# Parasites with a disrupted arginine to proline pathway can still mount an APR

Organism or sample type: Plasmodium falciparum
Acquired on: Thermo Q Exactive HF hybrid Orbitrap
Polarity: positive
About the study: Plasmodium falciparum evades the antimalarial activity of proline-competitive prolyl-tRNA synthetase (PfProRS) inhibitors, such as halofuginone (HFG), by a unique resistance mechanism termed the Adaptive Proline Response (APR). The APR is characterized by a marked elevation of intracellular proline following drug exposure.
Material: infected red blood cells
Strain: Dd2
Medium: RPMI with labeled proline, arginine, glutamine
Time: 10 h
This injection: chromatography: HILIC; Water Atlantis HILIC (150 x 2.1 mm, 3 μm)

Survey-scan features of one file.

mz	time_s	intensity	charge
188.128	162	8.4e5	-
155.106	163	1.2e6	-
698.213	163	4.0e5	-
186.221	163	3.1e6	-
188.128	163	1.0e6	-
74.096	163	6.9e5	1
118.065	163	5.7e5	-
158.117	163	4.3e5	-
170.117	163	3.4e6	-
100.075	164	3.6e6	-
158.027	164	1.1e6	-
188.128	164	1.2e6	-
171.149	165	1.4e6	-
118.065	165	5.5e5	-
186.221	165	3.4e6	-
652.152	165	3.0e6	-
216.195	165	1.5e6	1
667.184	165	1.0e6	1
651.144	165	9.8e5	-
674.133	165	6.5e5	-
158.117	165	5.8e5	1
158.027	166	1.1e6	-
195.088	167	1.2e6	-
188.128	167	1.5e6	-
100.075	167	3.6e6	-
672.179	167	1.8e6	-
614.180	167	1.2e6	1
697.209	167	1.0e6	-
654.148	167	8.5e5	1
158.117	167	5.2e5	-
632.170	167	4.5e5	-
74.352	167	4.2e5	-
653.155	168	1.1e6	-
74.096	168	5.4e5	-
118.065	168	6.2e5	-
193.143	168	4.7e5	-
199.188	169	7.4e5	1
188.128	169	1.6e6	1
251.185	169	9.2e5	-
142.122	169	4.5e5	1
667.139	169	4.2e5	-
109.101	169	4.0e5	-
171.121	169	5.5e5	-
74.096	170	5.9e5	-
100.075	170	3.7e6	-
158.027	171	1.1e6	-
171.149	171	5.6e5	-
250.987	171	1.4e6	-
193.143	171	7.4e5	-
196.169	172	3.8e6	-
186.221	172	3.7e6	1
188.128	173	1.1e6	-
118.065	173	5.1e5	-
158.027	173	1.1e6	-
170.117	173	3.4e6	-
172.133	173	1.2e6	-
250.987	174	2.0e6	-
193.143	174	9.1e5	1
186.221	174	4.1e6	-
102.128	174	9.6e5	-
199.189	174	6.0e5	-
179.128	174	4.3e5	-
74.096	174	5.8e5	-
377.044	174	4.6e5	-
100.076	175	3.3e6	-
100.075	176	3.6e6	-
187.225	176	4.8e5	-
156.102	177	4.6e5	-
100.075	177	3.8e6	-
196.169	177	3.8e6	1
250.987	177	2.3e6	-
120.045	177	9.8e5	-
120.045	178	1.0e6	-
118.065	178	5.7e5	-
309.226	178	5.5e5	-
196.169	179	3.8e6	-
250.987	179	2.6e6	-
74.060	179	5.7e5	-
196.169	180	3.8e6	-
100.076	180	3.8e6	-
193.143	180	6.3e5	-
357.058	180	4.4e5	-
250.987	181	2.8e6	-
187.225	181	5.6e5	-
158.027	181	1.1e6	-
100.075	182	3.7e6	-
193.143	182	4.4e5	-
186.221	183	4.2e6	-
265.003	183	1.0e6	-
338.049	183	5.8e5	-
127.050	183	5.6e5	-
102.128	183	9.0e5	-
186.221	183	4.1e6	1
74.060	183	9.1e5	1
192.051	183	6.9e5	-
127.050	185	6.9e5	-
165.112	185	5.8e5	-
100.075	185	3.5e6	-
250.987	185	3.0e6	1
74.060	185	8.0e5	-
630.191	185	5.1e5	-
118.065	186	5.6e5	-
265.003	186	9.1e5	-
127.050	186	6.1e5	-
165.112	186	5.8e5	-
100.075	187	3.7e6	-
113.034	187	7.9e5	-
197.173	187	4.7e5	-
141.000	187	4.6e5	-
187.225	187	4.5e5	-
113.034	189	1.2e6	1
268.100	189	6.5e5	-
74.060	189	5.0e5	-
120.045	189	2.0e6	-
127.050	189	6.2e5	-
187.225	189	6.2e5	-
165.112	189	6.0e5	-
340.046	189	4.9e5	-
100.075	189	3.8e6	-
197.173	189	4.4e5	1
192.051	190	1.8e6	1
347.123	190	5.0e5	1
196.169	190	4.0e6	-
713.065	190	4.0e5	-
100.075	191	3.3e6	-
199.188	191	7.1e5	-
196.169	191	3.7e6	-
199.189	191	6.8e5	-
674.133	191	5.7e5	1
186.221	192	4.2e6	-
186.221	193	4.1e6	-
74.352	193	1.0e6	-
697.209	193	7.8e5	-
158.027	194	9.7e5	-
125.090	196	1.2e6	-
216.085	196	8.4e5	-
118.065	196	6.1e5	-
196.169	197	3.4e6	-
186.221	197	3.4e6	-
74.352	197	1.4e6	-
673.182	197	1.2e6	-
74.463	197	5.3e5	-
616.152	197	4.3e5	1
74.574	197	4.3e5	-
669.152	197	4.1e5	-
167.293	197	4.0e5	2
657.202	197	6.2e5	1
100.075	198	3.4e6	-
615.183	198	1.7e6	-
651.144	199	4.1e6	-
614.180	199	4.1e6	-
667.184	199	2.9e6	1
653.141	199	9.6e5	-
154.042	199	5.2e5	-
650.156	199	5.8e5	-
141.000	200	5.0e5	-
158.027	200	1.4e6	-
100.075	201	2.9e6	-
125.090	201	1.3e6	-
102.128	201	4.4e5	-
158.027	202	1.5e6	-
141.000	202	4.9e5	-
100.075	203	3.1e6	-
212.164	203	4.9e5	-
216.085	204	8.1e5	-
186.221	204	3.5e6	-
74.352	204	1.2e6	-
655.152	204	1.1e6	-
632.170	204	6.2e5	-
668.146	204	5.8e5	-
102.128	205	4.2e5	-
212.164	206	4.8e5	-
100.075	206	3.1e6	-
118.065	208	5.6e5	-
125.090	208	1.3e6	1
74.352	208	1.2e6	-
195.088	208	8.7e5	-
667.139	208	7.8e5	-
212.164	208	5.2e5	-
102.128	209	5.5e5	-
666.132	209	6.7e5	-
196.169	210	3.5e6	-
74.352	210	7.0e5	-
196.169	212	3.5e6	1
114.091	212	1.6e6	-
74.352	213	1.1e6	-
216.085	213	6.6e5	-
158.027	213	1.2e6	-
118.065	214	5.8e5	-
187.225	214	6.4e5	-
141.000	214	4.8e5	-
118.065	215	5.6e5	-
199.188	215	5.7e5	-
195.088	215	9.0e5	-
158.027	216	1.5e6	-
115.095	216	1.1e6	-
125.090	217	6.3e5	-
196.169	218	3.4e6	-
195.088	218	8.6e5	-
102.128	218	6.0e5	-
